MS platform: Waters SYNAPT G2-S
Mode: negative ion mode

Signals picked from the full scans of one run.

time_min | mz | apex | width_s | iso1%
0.60 | 962.647 | 3.0e2 | 32 | -
0.70 | 327.189 | 5.4e2 | 29 | -
0.91 | 715.477 | 4.1e2 | 20 | -
1.04 | 341.204 | 5.5e2 | 35 | -
1.62 | 791.488 | 3.0e2 | 61 | -
1.72 | 353.202 | 3.5e2 | 15 | -
2.15 | 966.668 | 4.0e2 | 52 | -
2.30 | 397.226 | 3.4e2 | 119 | -
2.68 | 967.662 | 3.8e2 | 55 | -
2.84 | 101.933 | 2.8e2 | 52 | -
3.27 | 962.658 | 3.2e2 | 66 | -
3.32 | 463.309 | 3.3e2 | 32 | -
3.50 | 1063.647 | 6.1e2 | 26 | -
3.50 | 337.184 | 3.4e2 | 64 | -
3.55 | 269.212 | 3.7e2 | 168 | -
3.55 | 323.166 | 3.2e2 | 90 | -
3.55 | 335.188 | 2.8e2 | 79 | -
3.60 | 367.230 | 4.7e2 | 96 | 28
3.60 | 381.232 | 4.0e2 | 75 | -
3.65 | 473.282 | 4.9e2 | 84 | -
3.70 | 962.646 | 3.9e2 | 157 | -
3.70 | 395.261 | 3.6e2 | 46 | -
3.75 | 227.128 | 3.0e2 | 168 | -
3.75 | 298.156 | 3.0e2 | 163 | -
3.75 | 473.306 | 2.9e2 | 130 | -
3.80 | 283.264 | 2.6e3 | 139 | 29
3.80 | 381.245 | 5.0e2 | 151 | -
3.80 | 515.329 | 4.2e2 | 64 | -
3.80 | 505.336 | 3.9e2 | 95 | 41
3.85 | 519.370 | 2.9e2 | 116 | -
3.93 | 477.326 | 3.9e2 | 70 | -
3.98 | 950.669 | 3.0e2 | 104 | -
4.03 | 294.950 | 3.6e2 | 90 | -
4.03 | 256.237 | 3.1e2 | 78 | -
4.03 | 207.069 | 3.1e2 | 148 | -
4.08 | 1063.647 | 6.1e2 | 157 | -
4.08 | 101.933 | 3.2e2 | 15 | -
4.13 | 788.972 | 4.9e2 | 148 | -
4.13 | 466.307 | 3.6e2 | 122 | -
4.13 | 343.211 | 3.5e2 | 154 | -
4.13 | 385.193 | 3.1e2 | 221 | -
4.13 | 381.235 | 3.0e2 | 52 | -
4.13 | 505.355 | 3.0e2 | 130 | -
4.18 | 491.342 | 4.7e2 | 113 | -
4.18 | 241.144 | 3.4e2 | 222 | -
4.18 | 533.385 | 2.8e2 | 125 | -
4.23 | 941.641 | 5.2e2 | 224 | 53
4.23 | 412.192 | 3.3e2 | 76 | -
4.23 | 491.358 | 3.2e2 | 119 | -
4.28 | 463.309 | 4.0e2 | 50 | -
4.33 | 466.308 | 3.2e2 | 58 | -
4.33 | 385.197 | 3.0e2 | 61 | -
4.46 | 962.657 | 3.9e2 | 14 | -
4.46 | 310.175 | 3.0e2 | 165 | -
4.51 | 1064.649 | 5.2e2 | 206 | -
4.51 | 397.331 | 3.4e2 | 130 | -
4.56 | 333.135 | 3.4e2 | 93 | -
4.61 | 408.190 | 3.0e2 | 213 | -
4.72 | 335.225 | 5.8e2 | 113 | -
4.72 | 967.665 | 3.8e2 | 93 | -
4.72 | 216.047 | 3.1e2 | 116 | -
4.82 | 277.144 | 3.6e2 | 134 | -
4.90 | 134.047 | 3.0e2 | 229 | -
5.05 | 724.504 | 3.4e2 | 293 | -
5.05 | 412.191 | 3.4e2 | 104 | -
5.05 | 398.231 | 2.8e2 | 52 | -
5.30 | 962.655 | 3.7e2 | 32 | -
5.30 | 335.189 | 2.9e2 | 171 | -
5.53 | 466.308 | 2.9e2 | 84 | -
5.58 | 941.646 | 4.4e2 | 44 | -
5.63 | 963.647 | 3.0e2 | 93 | -
5.68 | 611.311 | 3.4e2 | 52 | -
5.68 | 151.040 | 2.9e2 | 72 | -
5.68 | 425.364 | 2.8e2 | 136 | -
5.78 | 383.353 | 2.9e2 | 113 | -
6.06 | 805.408 | 3.9e2 | 347 | -
6.16 | 962.646 | 4.0e2 | 125 | -
6.26 | 788.972 | 3.1e2 | 104 | -
6.34 | 186.037 | 2.9e2 | 180 | -
6.39 | 1063.647 | 5.7e2 | 180 | -
6.44 | 327.189 | 5.6e2 | 44 | -
6.49 | 269.212 | 3.5e2 | 61 | -
6.59 | 1064.649 | 4.4e2 | 145 | -
6.59 | 805.410 | 4.0e2 | 20 | 63
6.59 | 967.663 | 3.8e2 | 203 | -
6.65 | 792.490 | 3.2e2 | 258 | -
6.88 | 792.496 | 3.0e2 | 87 | -
7.03 | 715.471 | 7.1e2 | 588 | -
7.03 | 966.659 | 5.9e2 | 274 | -
7.08 | 962.646 | 3.2e2 | 107 | 82
7.13 | 101.933 | 3.0e2 | 121 | -
7.23 | 267.157 | 3.0e2 | 104 | -
7.31 | 950.673 | 4.1e2 | 363 | 45
7.36 | 491.357 | 3.0e2 | 405 | -
7.41 | 639.447 | 3.7e2 | 119 | -
7.46 | 788.973 | 3.3e2 | 116 | -
7.51 | 941.641 | 4.7e2 | 107 | -
7.51 | 274.981 | 3.0e2 | 66 | -
7.61 | 269.212 | 3.6e2 | 187 | -
7.71 | 1064.654 | 4.1e2 | 46 | -
